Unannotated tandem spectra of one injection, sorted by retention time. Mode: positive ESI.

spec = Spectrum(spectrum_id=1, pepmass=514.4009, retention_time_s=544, data=[
    (95.0488,4),
    (105.0323,20),
    (106.0371,4),
    (109.0673,4),
    (115.0339,4),
    (123.0437,5),
    (175.0123,52),
    (176.0187,5),
    (177.0909,100),
    (178.0929,12),
    (181.0490,10),
    (190.9720,4),
    (199.0573,11),
    (235.1480,5),
    (255.1216,11),
    (255.9483,4),
    (315.1692,16),
    (316.1721,8),
    (329.1849,8),
    (367.2352,5),
    (377.1916,23),
    (378.1927,5),
    (469.2235,4),
    (469.3422,10),
    (475.3459,4),
    (476.2826,4),
    (477.3026,10),
    (492.8604,4)
])

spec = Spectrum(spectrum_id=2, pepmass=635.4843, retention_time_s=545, data=[
    (101.0925,6),
    (115.1095,16),
    (117.0881,11),
    (141.1114,7),
    (173.1528,19),
    (231.1922,9),
    (243.1694,6),
    (261.7088,5),
    (269.7162,9),
    (283.2610,8),
    (289.2257,7),
    (325.1879,5),
    (429.2908,5),
    (598.4572,6),
    (626.9763,25),
    (627.4823,12),
    (627.9693,5),
    (628.4769,5),
    (629.4523,10),
    (629.9470,8),
    (632.4497,6),
    (632.5001,6),
    (633.0048,7),
    (633.2834,6),
    (633.4382,19),
    (633.5934,9),
    (635.4868,100)
])

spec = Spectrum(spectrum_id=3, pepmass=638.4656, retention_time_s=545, data=[
    (115.1109,11),
    (117.0871,9),
    (118.0955,7),
    (173.1508,13),
    (174.1532,15),
    (231.1918,8),
    (233.1698,16),
    (255.1649,8),
    (269.7215,14),
    (284.2580,8),
    (289.2353,16),
    (290.2479,7),
    (311.1888,9),
    (327.7584,12),
    (371.2411,8),
    (411.3613,10),
    (495.3177,8),
    (601.4388,7),
    (617.4699,8),
    (626.9743,22),
    (627.4786,44),
    (629.4413,10),
    (629.9528,7),
    (630.4590,16),
    (635.4854,95),
    (635.9871,95),
    (636.4883,79),
    (638.4675,100)
])

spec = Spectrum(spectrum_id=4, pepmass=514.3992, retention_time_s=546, data=[
    (95.0833,6),
    (105.0324,46),
    (106.0334,6),
    (109.0610,7),
    (119.0841,8),
    (171.0983,7),
    (175.0132,40),
    (177.0894,100),
    (178.0908,16),
    (181.0511,6),
    (187.1420,6),
    (189.1630,15),
    (191.1772,6),
    (199.0517,7),
    (203.1776,19),
    (263.2011,28),
    (329.1917,6),
    (377.1952,33),
    (378.1986,13),
    (393.3433,10),
    (394.3548,8),
    (453.3732,9),
    (454.3778,6),
    (469.3365,7),
    (477.3047,12),
    (479.4117,7),
    (499.2290,7),
    (514.3999,16)
])

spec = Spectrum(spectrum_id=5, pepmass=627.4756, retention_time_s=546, data=[
    (115.1095,27),
    (117.0886,26),
    (121.1016,11),
    (173.1525,42),
    (175.1385,17),
    (190.1649,12),
    (231.1935,44),
    (233.1662,16),
    (234.1794,15),
    (261.2198,13),
    (272.2043,20),
    (283.2564,23),
    (291.2198,16),
    (315.2584,12),
    (327.7619,18),
    (328.2516,12),
    (411.3619,46),
    (412.3607,20),
    (423.3619,16),
    (613.4657,20),
    (619.1035,11),
    (624.3071,28),
    (624.4512,20),
    (624.5495,22),
    (625.3092,13),
    (625.4460,17),
    (625.5514,13),
    (627.4766,100)
])

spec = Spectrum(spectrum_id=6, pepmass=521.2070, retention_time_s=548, data=[
    (105.0325,4),
    (107.0385,4),
    (109.9772,3),
    (133.0889,4),
    (141.1570,4),
    (161.0912,4),
    (177.0903,4),
    (177.1162,3),
    (235.1262,5),
    (237.1553,4),
    (243.1012,4),
    (327.3139,3),
    (363.1564,4),
    (364.1738,3),
    (371.1645,3),
    (377.1797,2),
    (383.2557,6),
    (399.1796,4),
    (477.3123,2),
    (479.3943,5),
    (502.4580,3),
    (503.3279,3),
    (518.3828,3),
    (518.4396,6),
    (519.3987,10),
    (521.2134,100)
])

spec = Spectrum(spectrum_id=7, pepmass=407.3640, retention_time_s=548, data=[
    (111.1119,9),
    (119.0830,14),
    (121.1017,37),
    (125.1365,10),
    (139.1037,8),
    (147.1109,14),
    (150.1357,10),
    (151.0947,10),
    (152.0664,9),
    (161.1301,10),
    (173.1289,10),
    (176.1465,9),
    (191.1783,9),
    (195.1171,9),
    (203.1779,100),
    (204.1802,13),
    (205.1921,14),
    (217.1951,14),
    (218.1926,10),
    (219.2114,9),
    (251.0459,27),
    (252.0482,21),
    (255.2100,12),
    (269.2245,26),
    (311.2688,19),
    (365.1422,18),
    (376.3626,10),
    (407.3664,77)
])

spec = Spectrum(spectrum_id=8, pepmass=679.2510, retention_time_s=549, data=[
    (105.0705,7),
    (111.0809,8),
    (112.0869,8),
    (115.1118,7),
    (139.1154,7),
    (157.0941,9),
    (225.2157,7),
    (267.1533,9),
    (269.7188,14),
    (283.2625,33),
    (284.2655,9),
    (293.2116,7),
    (305.2084,10),
    (337.1051,42),
    (338.1119,17),
    (341.2610,9),
    (363.2502,8),
    (365.1358,100),
    (366.1380,45),
    (377.2265,11),
    (439.1920,9),
    (636.9958,8),
    (663.4473,8),
    (665.4726,9),
    (676.4718,7),
    (676.6022,16),
    (677.4911,14),
    (677.6190,8)
])

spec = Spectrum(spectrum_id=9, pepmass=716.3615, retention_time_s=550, data=[
    (105.0321,21),
    (111.0432,8),
    (113.0826,7),
    (117.0912,9),
    (123.0419,8),
    (123.1141,5),
    (177.0897,100),
    (178.0898,12),
    (186.1237,5),
    (247.1292,5),
    (267.0851,5),
    (269.7169,5),
    (290.7237,6),
    (305.2487,5),
    (323.2371,5),
    (347.7669,6),
    (377.1940,50),
    (378.1960,16),
    (413.2514,6),
    (505.2386,9),
    (506.2424,6),
    (523.2567,7),
    (577.3004,21),
    (578.3060,8),
    (699.3393,8),
    (713.3604,20),
    (714.3820,7),
    (716.3671,33)
])

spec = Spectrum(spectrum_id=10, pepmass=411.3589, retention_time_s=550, data=[
    (83.0031,6),
    (105.0340,8),
    (107.9704,6),
    (135.1159,6),
    (137.0688,5),
    (141.0662,5),
    (163.1519,5),
    (175.1138,7),
    (177.0891,52),
    (177.1190,6),
    (177.1640,7),
    (178.0915,13),
    (201.1064,5),
    (201.1224,10),
    (205.1872,6),
    (223.1321,5),
    (227.1743,7),
    (231.1622,5),
    (239.2328,6),
    (251.0487,10),
    (273.1671,11),
    (348.3159,5),
    (377.1930,15),
    (378.1992,5),
    (395.2057,9),
    (395.3645,8),
    (409.3853,9),
    (411.3601,100)
])

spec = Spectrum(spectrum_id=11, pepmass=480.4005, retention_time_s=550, data=[
    (93.0648,8),
    (105.0696,15),
    (107.0851,11),
    (108.0840,7),
    (111.0424,28),
    (119.0843,7),
    (121.0628,7),
    (125.1298,8),
    (133.0991,17),
    (135.0789,7),
    (135.1128,13),
    (137.0641,7),
    (143.0883,16),
    (157.1190,7),
    (161.0976,8),
    (175.0144,7),
    (179.1060,100),
    (180.1140,8),
    (195.1375,7),
    (225.1591,8),
    (239.1406,8),
    (259.0879,6),
    (338.0989,7),
    (425.3760,6),
    (435.3714,7),
    (462.3798,7),
    (463.3956,8),
    (478.4456,7)
])

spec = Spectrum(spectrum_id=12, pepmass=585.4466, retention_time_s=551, data=[
    (95.0822,8),
    (117.0866,16),
    (121.0996,9),
    (125.0609,8),
    (157.0990,12),
    (167.0990,11),
    (213.1125,18),
    (215.1447,9),
    (231.1924,12),
    (269.7169,8),
    (277.1814,13),
    (282.2795,14),
    (283.2589,40),
    (284.2683,11),
    (293.2085,11),
    (296.1906,12),
    (298.2604,10),
    (317.1726,17),
    (411.3629,100),
    (411.4134,12),
    (412.3618,44),
    (413.3702,20),
    (537.4169,18),
    (565.5410,11),
    (567.5510,9),
    (582.5599,10),
    (583.4157,9),
    (583.4615,14)
])

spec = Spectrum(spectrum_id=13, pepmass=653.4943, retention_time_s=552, data=[
    (95.0830,12),
    (119.0847,7),
    (125.0942,7),
    (128.0782,8),
    (135.1182,7),
    (157.0866,8),
    (163.0732,7),
    (178.0966,11),
    (183.1106,10),
    (193.1017,7),
    (205.1643,7),
    (214.1659,7),
    (262.2431,8),
    (271.1509,7),
    (295.1951,12),
    (299.1756,7),
    (313.1996,9),
    (337.1021,56),
    (338.1040,20),
    (361.2371,35),
    (362.2374,11),
    (371.2402,54),
    (379.2518,19),
    (457.3954,8),
    (458.3527,7),
    (651.4214,13),
    (651.5185,9),
    (653.4962,100)
])

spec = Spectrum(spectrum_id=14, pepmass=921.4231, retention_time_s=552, data=[
    (105.0320,7),
    (106.0362,5),
    (111.0425,5),
    (177.0913,21),
    (178.0973,6),
    (229.9189,8),
    (247.9288,7),
    (309.2745,8),
    (321.9300,6),
    (377.1938,5),
    (431.9406,6),
    (433.9420,8),
    (454.9275,5),
    (545.2283,15),
    (545.9585,9),
    (565.9595,15),
    (599.2762,7),
    (635.9625,5),
    (677.9785,17),
    (678.9680,5),
    (769.9933,5),
    (789.9895,24),
    (790.9939,5),
    (799.3893,5),
    (917.4572,6),
    (918.4824,5),
    (919.6660,6),
    (921.4202,100)
])

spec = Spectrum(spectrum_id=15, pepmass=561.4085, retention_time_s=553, data=[
    (109.0654,8),
    (112.0721,10),
    (121.0886,7),
    (125.0608,7),
    (129.0881,7),
    (135.1135,9),
    (139.0708,8),
    (161.0882,9),
    (161.1189,9),
    (177.0871,8),
    (193.1293,9),
    (223.1438,8),
    (240.2701,9),
    (247.2448,7),
    (261.1431,8),
    (262.2449,10),
    (277.2055,13),
    (280.2616,19),
    (281.2793,9),
    (324.2871,17),
    (360.9212,8),
    (363.3047,8),
    (419.2554,8),
    (528.5200,14),
    (544.5154,13),
    (546.5242,10),
    (559.4068,43),
    (561.4111,100)
])

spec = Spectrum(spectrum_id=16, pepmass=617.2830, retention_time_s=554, data=[
    (109.0987,4),
    (111.0429,3),
    (158.0974,3),
    (173.1187,4),
    (173.1533,5),
    (177.0879,8),
    (190.9912,3),
    (201.1117,5),
    (255.1906,5),
    (279.2206,4),
    (280.2067,4),
    (283.2521,3),
    (284.2615,8),
    (295.2293,5),
    (309.2769,8),
    (341.2133,6),
    (341.2658,7),
    (342.2681,6),
    (343.2039,4),
    (356.7822,4),
    (377.1885,4),
    (388.7580,4),
    (411.3644,5),
    (601.3195,12),
    (613.9529,4),
    (614.9556,4),
    (615.4263,6),
    (617.2921,100)
])

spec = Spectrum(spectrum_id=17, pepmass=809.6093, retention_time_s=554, data=[
    (97.0675,6),
    (115.1097,10),
    (173.1510,15),
    (201.1108,10),
    (231.1954,9),
    (273.1626,7),
    (283.2607,47),
    (284.2631,10),
    (309.2707,9),
    (365.1344,8),
    (366.1335,7),
    (377.1960,13),
    (401.2206,13),
    (447.3105,9),
    (473.2691,10),
    (775.5908,8),
    (801.6096,10),
    (805.5709,12),
    (805.6697,11),
    (805.6925,7),
    (806.5928,10),
    (806.6535,10),
    (807.1099,7),
    (807.5314,12),
    (807.5912,10),
    (807.6493,7),
    (807.7002,12),
    (809.6163,100)
])

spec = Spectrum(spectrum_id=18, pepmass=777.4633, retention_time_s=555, data=[
    (99.0422,5),
    (105.0327,7),
    (149.0925,4),
    (153.0266,5),
    (175.0092,11),
    (177.0883,9),
    (193.0233,7),
    (211.0929,5),
    (255.2304,7),
    (272.6964,5),
    (297.7010,4),
    (301.2275,5),
    (308.2381,5),
    (309.2769,7),
    (327.1199,10),
    (351.2104,5),
    (375.1224,5),
    (378.1975,5),
    (399.1751,16),
    (417.1870,20),
    (418.1775,5),
    (477.2640,5),
    (497.1542,6),
    (637.3112,5),
    (773.5677,5),
    (774.5964,6),
    (775.5671,9),
    (777.4675,100)
])

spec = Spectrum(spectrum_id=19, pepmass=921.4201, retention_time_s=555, data=[
    (105.0325,13),
    (177.0891,33),
    (178.0911,5),
    (236.9582,6),
    (309.2781,6),
    (319.9293,7),
    (321.9270,16),
    (341.9330,10),
    (345.1285,6),
    (399.1735,5),
    (433.9472,6),
    (451.9611,5),
    (453.9460,11),
    (545.2314,8),
    (545.9553,12),
    (565.9639,23),
    (599.2812,6),
    (600.2792,6),
    (657.9669,6),
    (675.9902,5),
    (677.9778,28),
    (789.9911,19),
    (799.3848,5),
    (807.9898,6),
    (918.4620,7),
    (918.6227,5),
    (918.6783,6),
    (921.4235,100)
])

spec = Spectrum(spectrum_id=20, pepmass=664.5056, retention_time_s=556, data=[
    (115.1105,7),
    (117.0889,8),
    (157.1216,3),
    (173.1513,13),
    (199.1390,5),
    (221.2059,5),
    (232.2002,4),
    (233.1733,5),
    (259.1776,4),
    (269.2481,6),
    (293.2106,4),
    (312.2935,4),
    (328.7429,3),
    (365.1200,9),
    (395.2334,3),
    (397.8028,4),
    (444.3470,4),
    (649.5472,5),
    (655.9974,9),
    (656.5012,9),
    (656.9854,8),
    (657.4937,5),
    (657.8172,4),
    (661.4540,5),
    (661.5471,7),
    (662.4672,8),
    (662.5393,7),
    (664.5084,100)
])

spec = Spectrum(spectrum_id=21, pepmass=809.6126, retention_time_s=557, data=[
    (115.1117,16),
    (117.0906,14),
    (157.1241,6),
    (173.1522,16),
    (174.1532,10),
    (175.1323,10),
    (177.0897,7),
    (201.1123,6),
    (231.1944,9),
    (233.1686,11),
    (273.1612,8),
    (283.2628,49),
    (284.2658,19),
    (296.2654,6),
    (309.2758,8),
    (337.0992,7),
    (342.9196,6),
    (365.1290,8),
    (377.1982,9),
    (382.7331,5),
    (401.2190,8),
    (779.5721,6),
    (805.5747,8),
    (805.6846,7),
    (806.5871,7),
    (806.6767,9),
    (807.5905,8),
    (809.6127,100)
])

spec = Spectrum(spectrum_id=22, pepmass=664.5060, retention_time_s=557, data=[
    (115.1086,10),
    (117.0910,6),
    (137.0944,3),
    (143.1019,3),
    (173.1510,15),
    (175.1323,5),
    (225.1114,2),
    (231.1946,5),
    (233.1746,4),
    (272.1943,4),
    (309.2302,3),
    (347.2615,3),
    (377.2346,3),
    (387.2739,3),
    (405.3155,4),
    (619.4357,3),
    (633.4533,3),
    (655.9977,11),
    (656.4933,9),
    (656.9962,3),
    (657.4802,2),
    (657.4982,3),
    (658.4777,4),
    (661.4760,3),
    (661.5240,8),
    (662.4908,3),
    (662.5397,6),
    (664.5081,100)
])

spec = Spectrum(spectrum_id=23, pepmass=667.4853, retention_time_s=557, data=[
    (115.1105,12),
    (117.0889,4),
    (151.1118,4),
    (173.1521,15),
    (174.1510,4),
    (175.1308,5),
    (231.1925,4),
    (233.1728,6),
    (243.1719,6),
    (269.7153,4),
    (270.2240,4),
    (298.7361,5),
    (301.7142,5),
    (309.2232,5),
    (311.2148,4),
    (311.2923,4),
    (655.9940,9),
    (656.4945,12),
    (656.9962,8),
    (658.4678,6),
    (658.9818,7),
    (663.4849,4),
    (663.9934,4),
    (664.5129,100),
    (664.8090,4),
    (665.0122,85),
    (665.5108,44),
    (667.4904,79)
])

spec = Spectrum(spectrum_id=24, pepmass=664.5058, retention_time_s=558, data=[
    (115.1099,6),
    (117.0881,7),
    (173.1529,7),
    (231.1924,2),
    (233.1729,3),
    (243.1748,2),
    (250.2016,2),
    (269.2436,2),
    (311.2182,2),
    (328.2669,2),
    (356.7806,2),
    (357.2906,2),
    (371.2366,2),
    (485.3547,2),
    (656.0005,12),
    (656.4945,15),
    (657.0032,5),
    (657.4956,2),
    (658.4749,6),
    (658.9781,3),
    (660.4938,2),
    (661.4711,5),
    (661.5387,3),
    (661.6039,2),
    (662.4608,3),
    (662.5291,4),
    (662.5712,2),
    (664.5081,100)
])

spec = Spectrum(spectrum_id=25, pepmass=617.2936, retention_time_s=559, data=[
    (101.0604,5),
    (105.0367,5),
    (111.0432,5),
    (151.1143,4),
    (173.1173,3),
    (177.0899,4),
    (180.1028,4),
    (183.1016,3),
    (189.1055,3),
    (283.2610,5),
    (284.2213,4),
    (285.8627,3),
    (287.2324,3),
    (308.2625,3),
    (309.2755,4),
    (310.2728,4),
    (311.2788,3),
    (341.2639,5),
    (359.2160,3),
    (376.2148,3),
    (377.1931,8),
    (395.3614,7),
    (579.4766,5),
    (601.3179,12),
    (614.4691,4),
    (615.4095,4),
    (615.4606,5),
    (617.2905,100)
])

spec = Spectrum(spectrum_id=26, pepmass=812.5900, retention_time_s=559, data=[
    (115.1098,11),
    (117.0894,8),
    (129.0558,3),
    (173.1520,13),
    (175.1341,5),
    (177.0881,6),
    (201.1095,4),
    (231.1945,8),
    (283.2621,14),
    (284.2658,10),
    (285.2657,4),
    (305.1253,3),
    (327.2549,5),
    (337.1027,5),
    (365.1253,4),
    (377.1949,8),
    (401.2197,9),
    (429.2828,4),
    (499.3369,16),
    (500.3384,6),
    (561.4043,4),
    (602.3192,5),
    (808.6840,12),
    (809.6113,66),
    (810.1167,100),
    (810.3297,4),
    (810.6183,34),
    (812.5932,36)
])

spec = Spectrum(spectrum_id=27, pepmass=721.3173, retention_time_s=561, data=[
    (105.0333,12),
    (106.0360,3),
    (111.0399,2),
    (115.1113,2),
    (121.1040,2),
    (173.1549,2),
    (177.0891,8),
    (178.0921,2),
    (204.1491,2),
    (265.1878,2),
    (269.7192,2),
    (280.2374,2),
    (283.2621,9),
    (284.2652,2),
    (285.2649,2),
    (318.1921,2),
    (377.1994,3),
    (378.1971,3),
    (379.2096,2),
    (381.1145,2),
    (579.3040,2),
    (599.2743,2),
    (717.5056,2),
    (718.4008,4),
    (718.4575,2),
    (718.5280,4),
    (719.5267,4),
    (721.3202,100)
])

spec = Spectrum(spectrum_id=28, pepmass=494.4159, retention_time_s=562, data=[
    (93.0690,5),
    (99.0430,18),
    (101.0573,9),
    (102.0625,6),
    (105.0304,10),
    (105.0689,17),
    (115.0562,6),
    (117.0708,5),
    (119.0838,14),
    (120.0866,5),
    (133.1016,13),
    (134.0987,8),
    (135.1067,5),
    (145.0972,5),
    (147.1174,12),
    (157.0976,5),
    (158.1001,5),
    (163.0735,21),
    (164.0759,5),
    (175.1124,29),
    (193.1198,100),
    (194.1229,14),
    (235.2038,5),
    (267.2607,5),
    (297.2783,44),
    (298.2815,7),
    (298.3292,5),
    (456.3080,6)
])

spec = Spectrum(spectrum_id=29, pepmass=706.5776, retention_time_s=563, data=[
    (115.0766,4),
    (117.0871,8),
    (147.1134,4),
    (167.1068,4),
    (173.1494,5),
    (175.1334,5),
    (233.1716,7),
    (235.2062,4),
    (266.0011,4),
    (269.7236,4),
    (273.1596,5),
    (309.2778,16),
    (310.2802,9),
    (311.2956,6),
    (323.2929,17),
    (325.2959,4),
    (365.1336,100),
    (366.1361,21),
    (367.1450,5),
    (401.2186,5),
    (689.5473,6),
    (702.6213,5),
    (703.5257,9),
    (703.6234,13),
    (704.5117,6),
    (704.5808,4),
    (705.0338,5),
    (706.5785,26)
])

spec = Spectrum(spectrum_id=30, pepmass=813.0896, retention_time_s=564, data=[
    (111.0429,5),
    (115.1092,16),
    (117.0881,9),
    (173.1531,24),
    (175.1301,8),
    (177.0874,8),
    (185.1359,7),
    (201.1124,8),
    (231.1947,6),
    (232.2006,7),
    (233.1734,7),
    (255.1516,5),
    (283.2591,21),
    (284.2651,16),
    (341.2659,6),
    (365.1338,15),
    (377.1951,11),
    (378.1946,8),
    (401.2176,10),
    (577.2935,5),
    (801.0856,5),
    (801.6082,8),
    (809.6133,81),
    (809.6805,13),
    (810.1132,100),
    (810.6168,77),
    (811.1144,33),
    (813.0936,76)
])

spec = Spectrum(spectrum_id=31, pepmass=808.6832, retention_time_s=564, data=[
    (115.1103,36),
    (117.0914,11),
    (173.1519,56),
    (175.1322,15),
    (177.0907,11),
    (201.1118,6),
    (231.1944,6),
    (233.1748,12),
    (233.2282,8),
    (249.2088,8),
    (273.1729,10),
    (281.2479,6),
    (283.2612,100),
    (284.2653,38),
    (291.2149,8),
    (307.2606,17),
    (365.1331,35),
    (371.2412,8),
    (377.1957,16),
    (401.2144,11),
    (415.3362,6),
    (429.2851,6),
    (445.3069,6),
    (540.4188,7),
    (801.6066,7),
    (806.5416,9),
    (806.6780,7),
    (808.6859,66)
])

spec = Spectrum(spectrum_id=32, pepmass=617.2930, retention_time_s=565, data=[
    (101.0596,6),
    (105.0364,3),
    (111.0421,9),
    (112.0469,7),
    (125.0942,3),
    (129.0552,3),
    (133.0531,3),
    (201.1101,6),
    (203.0964,3),
    (215.1767,4),
    (231.2014,3),
    (235.1816,4),
    (248.1647,3),
    (255.1633,3),
    (267.2800,4),
    (309.2743,8),
    (310.2769,4),
    (317.1666,4),
    (327.2427,5),
    (377.1909,5),
    (413.3759,5),
    (430.3808,3),
    (569.3461,4),
    (601.3259,11),
    (602.3188,5),
    (614.4674,4),
    (615.4689,4),
    (617.2920,100)
])

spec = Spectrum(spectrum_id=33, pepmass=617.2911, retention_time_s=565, data=[
    (101.0575,3),
    (106.0443,4),
    (111.0415,3),
    (111.0767,3),
    (129.0520,5),
    (147.0795,3),
    (177.0903,5),
    (185.1403,3),
    (221.1534,4),
    (234.1735,3),
    (261.1785,3),
    (273.1791,3),
    (309.2668,5),
    (310.2784,5),
    (311.2951,3),
    (313.7460,3),
    (327.2534,3),
    (329.7356,3),
    (378.3348,3),
    (399.1837,3),
    (425.3820,4),
    (473.2978,3),
    (601.3171,22),
    (602.3174,4),
    (613.9796,3),
    (615.4655,6),
    (615.5488,5),
    (617.2935,100)
])

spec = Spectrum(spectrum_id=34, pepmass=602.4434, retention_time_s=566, data=[
    (116.0640,7),
    (123.1230,7),
    (129.0701,7),
    (149.0949,7),
    (168.1157,7),
    (176.8280,7),
    (177.0978,8),
    (213.1866,7),
    (236.1981,7),
    (243.1789,8),
    (278.2466,7),
    (289.2713,8),
    (295.2607,8),
    (295.6942,9),
    (296.1798,8),
    (297.1935,7),
    (312.2407,9),
    (315.1776,10),
    (317.1710,49),
    (318.1775,15),
    (319.1825,9),
    (365.1355,18),
    (391.7666,8),
    (392.3414,7),
    (588.5330,15),
    (599.4351,19),
    (600.4938,11),
    (602.4413,100)
])

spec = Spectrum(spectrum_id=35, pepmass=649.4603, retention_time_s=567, data=[
    (106.0331,10),
    (120.0909,7),
    (133.1059,8),
    (137.0944,7),
    (149.0935,11),
    (153.1299,7),
    (177.0951,8),
    (179.1090,7),
    (183.0983,11),
    (205.1872,7),
    (255.2283,10),
    (293.1662,11),
    (295.1839,16),
    (298.7481,12),
    (319.2355,7),
    (337.1034,61),
    (338.1028,17),
    (343.2220,10),
    (361.2341,9),
    (362.2370,13),
    (379.2499,16),
    (386.7732,8),
    (629.4963,13),
    (646.4515,9),
    (646.5341,23),
    (647.4420,9),
    (647.5438,8),
    (649.4609,100)
])

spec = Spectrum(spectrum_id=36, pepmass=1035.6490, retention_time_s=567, data=[
    (111.0420,3),
    (139.0802,4),
    (173.1565,4),
    (241.1802,5),
    (287.2123,6),
    (327.2494,4),
    (353.2385,5),
    (381.1749,4),
    (495.2858,4),
    (509.3019,4),
    (695.4064,4),
    (696.3961,3),
    (763.4529,7),
    (764.4501,3),
    (765.4815,3),
    (778.9780,4),
    (909.5248,11),
    (910.5155,5),
    (911.4891,3),
    (923.5071,3),
    (1030.7412,4),
    (1031.6971,8),
    (1031.7640,8),
    (1032.3146,4),
    (1032.6536,3),
    (1033.3121,4),
    (1033.4989,8),
    (1035.6501,100)
])

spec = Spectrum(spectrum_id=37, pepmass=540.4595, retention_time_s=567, data=[
    (99.0739,14),
    (101.0916,5),
    (105.1027,3),
    (109.0985,3),
    (110.1013,3),
    (113.0957,5),
    (125.1005,5),
    (129.0929,6),
    (133.1399,11),
    (142.1180,3),
    (143.1246,3),
    (147.1596,3),
    (151.1585,4),
    (157.1489,5),
    (173.2088,6),
    (175.1668,11),
    (176.1744,3),
    (178.1425,3),
    (193.1826,30),
    (205.1696,3),
    (211.1979,100),
    (212.2027,15),
    (265.2482,3),
    (401.3434,4),
    (506.5751,4),
    (522.6517,24),
    (523.6531,8),
    (538.3578,4)
])

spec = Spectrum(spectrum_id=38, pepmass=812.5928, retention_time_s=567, data=[
    (115.1103,4),
    (115.1474,14),
    (116.1509,4),
    (117.1259,8),
    (118.1279,5),
    (173.2060,23),
    (177.1457,8),
    (201.1727,4),
    (231.2674,10),
    (233.2468,5),
    (273.2553,9),
    (283.3512,12),
    (284.3559,10),
    (362.2786,4),
    (371.3542,5),
    (377.3124,10),
    (401.3396,13),
    (473.4220,5),
    (577.4777,4),
    (578.4901,4),
    (795.6594,4),
    (801.3462,4),
    (808.9316,6),
    (809.8719,82),
    (809.9506,10),
    (810.3699,100),
    (810.7700,4),
    (810.8727,58)
])

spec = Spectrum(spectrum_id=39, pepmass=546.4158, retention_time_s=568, data=[
    (91.0812,30),
    (99.0150,30),
    (137.1704,28),
    (158.1600,30),
    (175.1587,30),
    (199.2257,23),
    (212.1955,31),
    (233.1887,100),
    (233.2138,34),
    (233.2445,27),
    (234.1930,30),
    (251.1184,41),
    (261.2227,45),
    (279.2511,30),
    (323.3932,28),
    (377.3145,30),
    (392.3239,27),
    (527.5305,27),
    (528.5490,31),
    (543.5641,30),
    (544.4407,31),
    (544.5627,35),
    (546.4091,35)
])

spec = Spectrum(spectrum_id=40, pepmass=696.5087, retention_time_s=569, data=[
    (91.1138,7),
    (177.2057,7),
    (220.2792,11),
    (269.8911,8),
    (351.4313,7),
    (378.4257,10),
    (505.6707,10),
    (611.1838,8),
    (685.4421,19),
    (685.9507,8),
    (686.4527,20),
    (687.9302,10),
    (693.9696,92),
    (694.0381,11),
    (694.4733,100),
    (694.9653,41)
])

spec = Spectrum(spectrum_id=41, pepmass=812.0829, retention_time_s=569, data=[
    (177.2011,8),
    (201.2394,5),
    (229.2896,3),
    (273.3400,4),
    (274.3397,3),
    (362.3888,5),
    (365.3665,6),
    (377.4341,10),
    (378.4389,3),
    (401.4668,6),
    (482.6730,3),
    (578.6676,3),
    (802.0975,3),
    (804.1282,3),
    (809.1336,4),
    (809.1996,11),
    (810.1276,100)
])

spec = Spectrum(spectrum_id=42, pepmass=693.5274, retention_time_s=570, data=[
    (474.5681,46),
    (476.6717,33),
    (482.6739,32),
    (621.7924,34),
    (661.9215,38),
    (685.4525,100),
    (685.9476,93),
    (686.9476,42),
    (687.9299,38),
    (690.9428,87),
    (691.0858,36),
    (691.8846,32),
    (691.9204,73),
    (691.9703,40),
    (692.0261,48)
])

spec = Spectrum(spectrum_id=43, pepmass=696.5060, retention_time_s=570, data=[
    (177.2044,7),
    (659.9001,4),
    (661.9109,4),
    (679.0648,4),
    (685.4468,8),
    (685.9504,10),
    (686.4445,6),
    (687.9098,5),
    (692.6970,4),
    (693.4644,4),
    (693.9713,100),
    (694.4720,71),
    (694.9734,61)
])

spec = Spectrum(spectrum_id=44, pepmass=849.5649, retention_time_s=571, data=[
    (165.1897,64),
    (195.2253,73),
    (211.1602,61),
    (212.1353,88),
    (253.2574,61),
    (291.3016,79),
    (366.3846,79),
    (409.4236,67),
    (449.4305,73),
    (475.0924,70),
    (511.6588,64),
    (523.7816,76),
    (528.2151,61),
    (534.7624,76),
    (577.7422,67),
    (578.7332,73),
    (583.6382,73),
    (606.9235,64),
    (723.8834,64),
    (731.8594,67),
    (813.2109,61),
    (831.1765,61),
    (845.6106,79),
    (846.1348,100),
    (847.1343,88),
    (847.6997,67)
])

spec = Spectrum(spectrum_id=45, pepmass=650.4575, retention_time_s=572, data=[
    (105.0660,16),
    (123.0818,11),
    (135.0894,7),
    (141.1392,7),
    (141.1652,8),
    (151.1572,14),
    (177.1459,100),
    (178.1485,9),
    (239.2532,7),
    (255.3157,15),
    (277.2643,10),
    (293.2646,7),
    (295.2821,10),
    (337.2092,71),
    (338.2145,19),
    (365.2835,7),
    (369.3714,8),
    (377.3122,21),
    (378.3190,9),
    (511.5593,25),
    (512.5687,7),
    (631.7402,8),
    (633.6368,10),
    (634.6330,8),
    (634.7723,10),
    (647.6645,11),
    (648.6979,7),
    (648.7757,18)
])

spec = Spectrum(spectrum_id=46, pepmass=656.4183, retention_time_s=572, data=[
    (107.1219,10),
    (111.1182,10),
    (121.1401,9),
    (123.0892,10),
    (123.1201,8),
    (135.1228,10),
    (137.1414,11),
    (141.1109,8),
    (141.1590,11),
    (145.1071,9),
    (149.0256,11),
    (163.1604,8),
    (173.2114,9),
    (225.2125,10),
    (263.3224,9),
    (296.2923,17),
    (297.2858,10),
    (309.3733,100),
    (310.3765,29),
    (311.3726,13),
    (321.3492,14),
    (369.3805,9),
    (403.3816,10),
    (445.4482,11),
    (551.5480,9),
    (615.5895,10),
    (620.6943,12),
    (654.7451,18)
])

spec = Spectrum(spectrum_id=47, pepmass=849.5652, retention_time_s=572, data=[
    (75.8966,16),
    (109.1358,21),
    (117.1251,20),
    (129.0918,17),
    (134.0882,27),
    (135.1148,18),
    (141.1628,20),
    (165.2166,17),
    (177.1469,17),
    (193.0027,19),
    (215.2508,19),
    (247.2481,20),
    (283.3472,100),
    (287.2257,20),
    (307.3571,28),
    (341.3802,22),
    (429.4123,20),
    (444.7853,23),
    (493.4319,17),
    (509.4664,26),
    (532.6040,18),
    (577.5403,57),
    (683.8859,21),
    (723.6554,34),
    (845.8854,48),
    (846.8920,29),
    (847.3523,18),
    (847.8475,27)
])

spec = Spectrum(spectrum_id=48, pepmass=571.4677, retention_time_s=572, data=[
    (95.1164,5),
    (109.1358,6),
    (110.1352,6),
    (119.1248,6),
    (121.1404,5),
    (128.0985,6),
    (145.1431,6),
    (147.1317,5),
    (149.1786,6),
    (157.1488,5),
    (170.1371,5),
    (177.2154,5),
    (178.2194,5),
    (183.1562,5),
    (183.1804,5),
    (187.1580,6),
    (195.1996,5),
    (197.1854,5),
    (225.2366,6),
    (267.2704,6),
    (283.3532,6),
    (319.3046,5),
    (337.2187,10),
    (411.4905,100),
    (412.4914,39),
    (413.4961,10),
    (465.5374,5),
    (550.7263,7)
])

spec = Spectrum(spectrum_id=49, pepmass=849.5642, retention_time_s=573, data=[
    (95.1153,30),
    (99.0715,40),
    (105.0696,24),
    (109.1379,27),
    (123.0812,27),
    (133.1366,25),
    (137.1355,23),
    (141.1557,25),
    (157.1688,45),
    (201.1929,26),
    (215.1968,28),
    (272.2903,24),
    (283.3510,100),
    (284.3555,55),
    (383.2706,25),
    (429.3834,24),
    (509.4659,50),
    (536.5809,24),
    (577.5542,96),
    (578.5723,34),
    (597.4873,25),
    (723.6589,26),
    (815.8398,27),
    (845.8904,29),
    (846.8095,30),
    (846.8934,48),
    (847.9051,38),
    (847.9952,30)
])

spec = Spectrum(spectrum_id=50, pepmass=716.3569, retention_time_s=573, data=[
    (96.0489,5),
    (105.0654,28),
    (111.0777,10),
    (123.0813,14),
    (129.0929,7),
    (155.1535,7),
    (177.1451,100),
    (178.1511,14),
    (189.2339,5),
    (201.1720,11),
    (212.2418,5),
    (243.2559,5),
    (283.3520,16),
    (307.3584,10),
    (338.2388,5),
    (377.3136,51),
    (378.3170,20),
    (379.3190,8),
    (429.4040,6),
    (505.3973,6),
    (506.4282,5),
    (523.4199,7),
    (577.4795,21),
    (578.4908,10),
    (699.5543,12),
    (713.5941,33),
    (714.6060,14),
    (714.7553,10)
])

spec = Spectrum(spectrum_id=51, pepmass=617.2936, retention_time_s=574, data=[
    (101.0881,17),
    (105.0629,20),
    (111.0784,28),
    (129.0974,15),
    (171.1589,14),
    (177.1442,37),
    (201.1751,40),
    (207.1968,13),
    (209.2167,17),
    (227.1977,20),
    (257.1507,14),
    (275.2317,14),
    (309.3749,37),
    (323.3882,14),
    (361.3554,14),
    (377.3146,19),
    (411.4971,19),
    (412.4957,22),
    (413.5052,43),
    (446.8930,18),
    (487.4780,15),
    (543.5541,16),
    (575.6950,14),
    (601.5087,100),
    (614.1250,14),
    (614.6788,20),
    (615.6503,31),
    (615.7621,17)
])

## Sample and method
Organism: Homo sapiens
Mass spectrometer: maXis
Study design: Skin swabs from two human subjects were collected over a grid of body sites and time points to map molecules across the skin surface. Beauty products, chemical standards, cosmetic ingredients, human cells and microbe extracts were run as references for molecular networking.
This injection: material: skin swab
Data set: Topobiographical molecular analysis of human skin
